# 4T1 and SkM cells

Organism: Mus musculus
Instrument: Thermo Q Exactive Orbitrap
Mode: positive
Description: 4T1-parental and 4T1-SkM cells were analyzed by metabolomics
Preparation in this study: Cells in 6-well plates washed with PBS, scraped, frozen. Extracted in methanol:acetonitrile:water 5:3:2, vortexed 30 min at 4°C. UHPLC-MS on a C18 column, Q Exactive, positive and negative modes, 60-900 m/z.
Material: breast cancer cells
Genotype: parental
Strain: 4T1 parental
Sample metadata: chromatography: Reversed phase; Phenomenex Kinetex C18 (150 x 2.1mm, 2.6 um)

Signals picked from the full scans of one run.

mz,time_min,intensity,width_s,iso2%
261.491,0.94,3.0e4,17,-
112.076,0.94,1.9e4,4,-
306.080,0.94,2.4e5,1,-
194.117,0.94,1.6e4,2,-
201.148,0.94,1.5e4,2,-
537.168,0.95,2.7e5,1,-
174.534,0.95,2.6e5,1,-
138.043,0.95,2.5e5,2,-
314.145,0.95,2.1e5,1,-
559.150,0.95,1.4e5,1,-
353.040,0.95,1.1e5,1,-
163.026,0.95,8.6e4,1,-
349.028,0.95,8.6e4,1,-
87.092,0.95,7.7e4,35,-
411.028,0.95,6.7e4,2,-
133.049,0.95,6.2e4,1,-
270.085,0.95,5.8e4,1,-
195.048,0.95,5.8e4,1,-
103.087,0.95,3.0e4,44,-
129.053,0.95,2.6e4,7,-
140.082,0.95,2.2e4,39,-
171.186,0.95,1.7e4,3,-
141.055,0.95,1.6e4,3,-
189.123,0.96,2.5e5,2,-
307.043,0.96,9.8e4,2,-
257.045,0.96,9.6e4,1,-
394.066,0.96,8.2e4,1,-
313.051,0.96,5.8e4,1,-
146.118,0.96,3.7e4,1,-
150.112,0.96,4.2e5,2,-
223.165,0.96,2.1e5,2,-
160.097,0.96,1.8e5,2,-
198.007,0.96,1.4e5,1,-
162.998,0.96,1.2e5,51,-
149.557,0.96,5.5e4,1,-
216.063,0.96,4.2e4,2,-
247.128,0.96,3.0e4,3,-
265.175,0.96,2.3e4,2,-
181.083,0.96,2.2e4,3,-
149.060,0.96,1.9e4,4,-
117.055,0.96,1.5e4,3,-
129.026,0.97,5.3e4,1,-
233.149,0.97,1.1e5,1,-
69.070,0.97,6.2e4,3,-
73.028,0.97,3.5e4,4,-
113.035,0.97,3.3e4,1,-
133.099,0.97,3.1e4,2,-
121.101,0.97,2.2e4,47,-
219.134,0.98,1.7e5,2,-
160.133,0.98,9.2e4,3,-
239.102,0.98,6.9e4,2,-
100.033,0.99,1.9e5,24,-
428.036,0.99,1.8e5,23,-
113.035,0.99,3.4e4,1,-
213.185,0.99,3.3e4,60,-
123.117,0.99,2.9e4,47,-
168.990,0.99,2.4e4,16,-
110.522,0.99,1.6e5,6,-
89.071,0.99,3.1e4,53,-
135.117,0.99,1.9e4,12,-
215.164,0.99,1.6e4,4,-
284.266,0.99,1.4e4,3,-
82.022,1.00,5.1e4,14,-
87.055,1.00,3.3e4,54,-
235.169,1.00,2.3e4,18,-
209.946,1.00,1.7e4,4,-
126.990,1.01,4.9e4,6,-
136.112,1.01,2.2e4,3,-
72.937,1.01,2.0e4,15,-
211.039,1.01,2.0e4,3,-
269.247,1.01,1.9e4,3,-
107.031,1.01,1.9e4,3,-
163.075,1.01,1.8e4,6,-
183.989,1.01,6.8e4,54,-
174.112,1.01,1.8e4,3,-
252.144,1.02,1.0e5,3,-
274.126,1.02,9.7e4,1,-
124.039,1.02,7.9e4,55,-
228.084,1.02,7.6e4,1,-
206.102,1.02,5.5e4,2,-
126.103,1.02,5.0e4,36,-
146.980,1.02,2.8e4,29,-
240.925,1.02,2.5e4,6,-
111.092,1.02,2.2e4,10,-
429.040,1.02,2.1e4,18,-
253.216,1.02,2.1e4,6,-
107.085,1.02,2.1e4,3,-
269.283,1.02,2.0e4,5,-
165.091,1.02,1.9e4,3,-
170.117,1.02,1.8e4,4,-
117.102,1.02,1.6e4,5,-
383.161,1.02,8.8e4,1,-
176.066,1.02,8.7e4,1,-
328.150,1.02,7.0e4,3,-
257.080,1.02,5.8e4,1,-
133.099,1.02,5.7e4,1,-
323.069,1.02,4.2e4,1,-
100.029,1.02,3.6e4,16,-
129.091,1.02,3.2e4,56,-
96.961,1.02,2.1e4,17,-
74.060,1.03,3.4e5,18,-
113.035,1.03,4.5e4,3,-
109.042,1.03,4.1e4,48,-
105.042,1.03,3.2e4,7,-
110.519,1.03,2.9e4,47,-
176.953,1.03,2.5e4,10,-
351.041,1.03,2.4e4,2,-
113.096,1.03,1.7e4,6,-
270.933,1.03,1.4e4,3,-
181.026,1.04,2.1e5,2,-
110.522,1.04,1.8e5,4,-
226.084,1.04,1.8e5,1,-
203.008,1.04,9.9e4,2,-
118.047,1.04,8.1e4,44,-
198.052,1.04,8.0e4,1,-
193.974,1.04,7.1e4,12,-
208.191,1.04,7.0e4,56,-
123.046,1.04,3.5e4,9,-
138.055,1.04,3.4e4,4,-
184.485,1.04,2.8e4,5,-
128.118,1.04,2.1e4,16,-
187.096,1.04,1.6e4,6,-
152.947,1.04,4.0e4,25,-
236.994,1.04,3.1e4,14,-
114.967,1.04,2.2e4,46,-
193.131,1.04,1.7e4,3,-
225.185,1.04,1.7e4,7,-
97.969,1.04,1.7e4,3,-
73.532,1.04,1.7e4,5,-
152.036,1.04,1.6e4,3,-
122.096,1.04,1.4e4,2,-
220.934,1.05,5.4e4,12,-
179.128,1.05,2.6e4,2,-
172.133,1.05,2.0e4,15,-
182.962,1.05,1.9e4,11,-
195.099,1.05,1.7e4,6,-
104.008,1.05,1.7e4,2,-
140.962,1.05,1.4e4,4,-
203.139,1.05,1.6e5,2,-
77.999,1.05,4.4e4,39,-
103.037,1.05,3.8e4,25,-
112.520,1.05,2.5e4,21,-
236.938,1.05,1.8e4,2,-
120.102,1.05,1.6e4,8,-
189.123,1.06,8.0e4,2,-
506.562,1.06,7.9e4,1,-
249.144,1.06,3.3e4,2,-
261.144,1.07,5.2e4,2,-
215.139,1.07,4.2e4,2,-
218.139,1.07,4.3e5,2,-
99.014,1.07,8.9e4,3,-
113.035,1.07,3.6e4,2,-
201.148,1.07,2.2e4,14,-
97.029,1.07,2.2e4,2,-
233.149,1.08,8.8e4,2,-
187.058,1.08,4.9e4,1,-
176.992,1.08,1.8e4,11,-
184.961,1.08,1.6e4,14,-
173.078,1.09,3.3e5,1,-
143.040,1.09,2.0e5,50,-
151.097,1.09,1.5e5,2,-
192.123,1.09,9.7e4,1,-
168.123,1.09,5.0e4,1,-
260.010,1.09,3.1e4,23,-
68.993,1.09,2.9e4,35,-
271.226,1.09,2.6e4,47,-
174.112,1.09,2.5e4,30,-
172.097,1.09,2.4e4,12,-
103.039,1.09,1.8e4,5,-
111.080,1.09,1.8e4,3,-
253.216,1.09,1.5e4,2,-
280.129,1.09,7.3e4,1,-
208.118,1.09,5.7e4,3,-
230.100,1.09,4.1e4,1,-
310.176,1.09,3.7e4,5,-
204.123,1.09,3.5e4,1,-
200.007,1.09,2.5e4,21,-
100.030,1.09,2.4e4,5,-
123.545,1.09,2.2e4,9,-
209.042,1.09,1.7e4,5,-
107.085,1.09,1.6e4,5,-
193.989,1.09,1.6e4,3,-
269.113,1.10,1.2e5,1,-
101.984,1.10,3.2e4,48,-
148.097,1.10,2.0e4,3,-
168.131,1.10,5.3e4,2,-
115.087,1.10,2.0e4,7,-
141.055,1.10,1.6e4,3,-
164.994,1.10,1.6e4,3,-
217.105,1.10,1.6e4,7,-
139.050,1.10,1.4e4,3,-
110.522,1.11,1.9e5,3,-
232.980,1.11,9.2e4,2,-
116.053,1.11,8.4e4,2,-
75.100,1.11,2.0e4,19,-
203.139,1.12,1.3e5,2,-
113.036,1.12,3.2e4,3,-
129.054,1.12,2.1e4,5,-
148.060,1.12,1.7e4,3,-
297.242,1.12,1.5e4,5,-
189.123,1.12,3.1e5,2,-
337.081,1.13,1.6e5,2,-
307.083,1.13,1.5e5,2,-
87.044,1.13,1.1e5,8,-
99.014,1.13,8.7e4,8,-
105.520,1.13,4.4e4,35,-
91.505,1.13,1.6e4,2,-
176.953,1.14,1.5e4,5,-
169.017,1.14,1.4e4,3,-
200.089,1.14,1.0e5,2,-
178.107,1.14,8.4e4,2,-
572.521,1.14,2.2e4,2,-
210.933,1.14,1.8e4,2,-
118.065,1.15,1.6e4,3,-
88.509,1.15,1.3e4,7,-
94.547,1.16,2.8e4,38,-
284.266,1.16,1.3e4,4,-
104.030,1.17,3.0e5,54,-
253.118,1.17,1.6e5,2,-
111.537,1.17,5.4e4,33,-
196.039,1.17,4.8e4,20,-
170.985,1.17,3.8e4,44,-
215.979,1.17,2.4e4,9,-
116.524,1.17,2.2e4,6,-
141.014,1.17,2.0e4,24,-
201.991,1.17,1.7e4,6,-
209.043,1.17,1.4e4,3,-
201.972,1.17,1.3e4,4,-
110.522,1.17,2.1e5,3,-
173.030,1.17,1.6e5,54,-
181.028,1.17,3.3e4,35,-
171.034,1.17,2.8e4,46,-
145.086,1.17,2.4e4,51,-
127.967,1.17,1.6e4,6,-
124.076,1.17,1.3e4,2,-
120.102,1.18,1.7e4,2,-
111.080,1.19,1.9e4,5,-
163.002,1.19,1.7e4,4,-
135.117,1.19,1.6e4,5,-
100.033,1.19,2.2e5,5,-
130.533,1.19,3.0e4,19,-
108.536,1.19,2.8e4,5,-
87.004,1.19,2.2e4,3,-
184.485,1.19,2.0e4,6,-
190.144,1.20,1.2e5,2,-
127.112,1.20,2.7e4,47,-
146.961,1.20,1.6e4,8,-
110.522,1.21,1.8e5,3,-
97.514,1.21,1.1e5,37,-
294.144,1.21,4.1e4,2,-
301.141,1.21,3.4e4,48,-
129.054,1.21,2.3e4,3,-
107.085,1.21,1.7e4,11,-
312.942,1.21,1.6e4,6,-
113.036,1.21,5.4e4,4,-
194.096,1.21,3.5e4,47,-
185.154,1.21,3.0e4,47,-
146.039,1.21,2.0e4,38,-
212.012,1.21,1.8e4,11,-
392.287,1.21,1.8e4,12,-
181.014,1.21,1.5e4,3,-
163.075,1.22,1.9e4,13,-
128.042,1.22,1.9e4,9,-
225.185,1.22,1.8e4,8,-
165.091,1.22,1.4e4,4,-
237.221,1.23,1.6e4,3,-
193.989,1.23,1.5e4,8,-
311.123,1.24,1.2e5,2,-
200.991,1.24,2.4e4,13,-
273.954,1.24,2.2e4,6,-
261.491,1.24,1.9e4,5,-
104.008,1.24,1.8e4,9,-
195.100,1.24,1.6e4,5,-
297.242,1.24,1.6e4,4,-
93.057,1.24,1.4e4,3,-
247.128,1.24,9.9e4,2,-
141.051,1.24,2.7e4,44,-
130.522,1.24,1.6e4,2,-
222.133,1.25,3.5e5,2,-
244.115,1.25,1.7e5,2,-
160.097,1.25,1.6e5,2,-
113.036,1.25,4.2e4,3,-
282.119,1.25,3.2e4,1,-
267.191,1.25,2.8e4,1,-
129.054,1.25,2.2e4,4,-
209.042,1.25,2.2e4,4,-
187.096,1.25,1.8e4,12,-
217.154,1.26,5.9e4,2,-
81.045,1.26,1.9e4,10,-
140.071,1.26,1.8e4,6,-
284.266,1.26,1.7e4,12,-
112.038,1.26,1.7e4,6,-
125.038,1.26,1.7e4,4,-
169.997,1.26,1.4e4,3,-
245.099,1.26,2.7e4,2,-
140.002,1.26,1.9e4,14,-
205.086,1.26,1.5e4,6,-
128.019,1.27,3.6e4,45,-
114.026,1.27,2.5e4,15,-
126.091,1.27,2.3e4,34,-
103.039,1.27,1.5e4,3,-
267.133,1.27,4.9e4,2,-
118.050,1.27,3.5e4,57,-
225.185,1.27,1.8e4,5,-
123.545,1.27,1.4e4,4,-
168.123,1.27,1.4e4,12,-
113.107,1.27,1.4e4,4,-
91.504,1.27,1.3e4,2,-
196.028,1.28,1.8e4,2,-
82.022,1.29,7.2e4,46,-
300.676,1.29,3.2e4,2,-
111.092,1.29,1.6e4,6,-
199.169,1.29,3.8e4,38,-
281.113,1.29,2.8e4,2,-
158.012,1.29,2.2e4,34,-
85.040,1.29,1.4e4,3,-
131.974,1.30,3.5e5,55,-
150.014,1.30,1.5e5,55,-
151.035,1.30,1.3e5,57,-
122.019,1.30,9.7e4,54,-
130.008,1.30,6.3e4,52,-
129.054,1.30,2.1e4,5,-
245.945,1.30,2.1e4,14,-
193.028,1.30,1.8e4,11,-
113.096,1.30,1.5e4,6,-
110.522,1.31,1.7e5,5,-
155.013,1.31,7.3e4,39,-
98.071,1.31,3.3e4,44,-
164.074,1.31,3.0e4,2,-
73.532,1.31,2.3e4,29,-
269.247,1.31,2.1e4,27,-
96.526,1.31,1.9e4,8,-
166.098,1.31,1.4e4,3,-
91.025,1.31,6.4e4,46,-
95.086,1.31,4.6e4,63,-
157.974,1.31,2.0e4,29,-
82.537,1.32,1.6e5,46,-
88.525,1.32,3.4e4,22,-
70.514,1.32,1.5e4,9,-
192.976,1.32,1.3e4,2,-
165.091,1.32,1.3e4,2,-
100.033,1.33,2.4e5,26,-
99.014,1.33,1.0e5,9,-
391.284,1.33,6.3e4,60,-
136.022,1.33,3.2e4,47,-
97.029,1.33,2.9e4,16,-
95.031,1.33,1.9e4,6,-
164.994,1.33,1.8e4,4,-
90.020,1.33,1.8e4,4,-
244.115,1.33,1.0e5,4,-
250.093,1.33,7.1e4,2,-
114.964,1.33,2.5e4,45,-
103.532,1.33,2.1e4,11,-
201.972,1.33,1.9e4,5,-
184.485,1.33,1.7e4,4,-
450.018,1.33,1.4e4,5,-
67.510,1.34,1.5e4,4,-
103.039,1.34,1.5e4,2,-
94.521,1.34,1.5e4,5,-
120.024,1.35,1.3e5,42,-
148.977,1.35,9.4e4,55,-
158.003,1.35,8.8e4,53,-
127.050,1.35,6.5e4,3,-
157.086,1.35,5.7e4,60,-
104.532,1.35,3.2e4,18,-
139.112,1.35,3.1e4,48,-
171.138,1.35,2.7e4,54,-
199.996,1.35,2.7e4,39,-
100.030,1.35,2.6e4,2,-
117.055,1.35,1.9e4,5,-
187.097,1.35,1.8e4,3,-
205.086,1.35,1.7e4,13,-
91.505,1.35,1.6e4,3,-
291.191,1.35,1.6e4,2,-
152.016,1.35,1.3e4,3,-
83.038,1.36,2.2e4,16,-
177.007,1.36,1.9e4,3,-
183.102,1.36,2.9e4,56,-
129.054,1.36,2.6e4,6,-
96.961,1.36,2.3e4,26,-
218.975,1.36,1.8e4,20,-
117.102,1.36,1.8e4,11,-
178.086,1.36,1.7e4,6,-
81.045,1.36,1.7e4,4,-
90.008,1.36,1.7e4,4,-
139.050,1.36,1.6e4,9,-
193.989,1.36,1.5e4,2,-
110.522,1.37,1.9e5,3,-
271.916,1.37,2.9e4,29,-
201.991,1.37,2.5e4,14,-
89.035,1.37,1.6e4,4,-
133.101,1.37,1.5e4,3,-
145.000,1.38,4.5e4,52,-
107.031,1.38,2.8e4,32,-
200.996,1.38,2.6e4,46,-
184.485,1.38,2.0e4,4,-
163.002,1.38,1.8e4,2,-
84.960,1.38,1.4e5,54,-
185.023,1.38,1.3e5,52,-
107.529,1.38,5.9e4,26,-
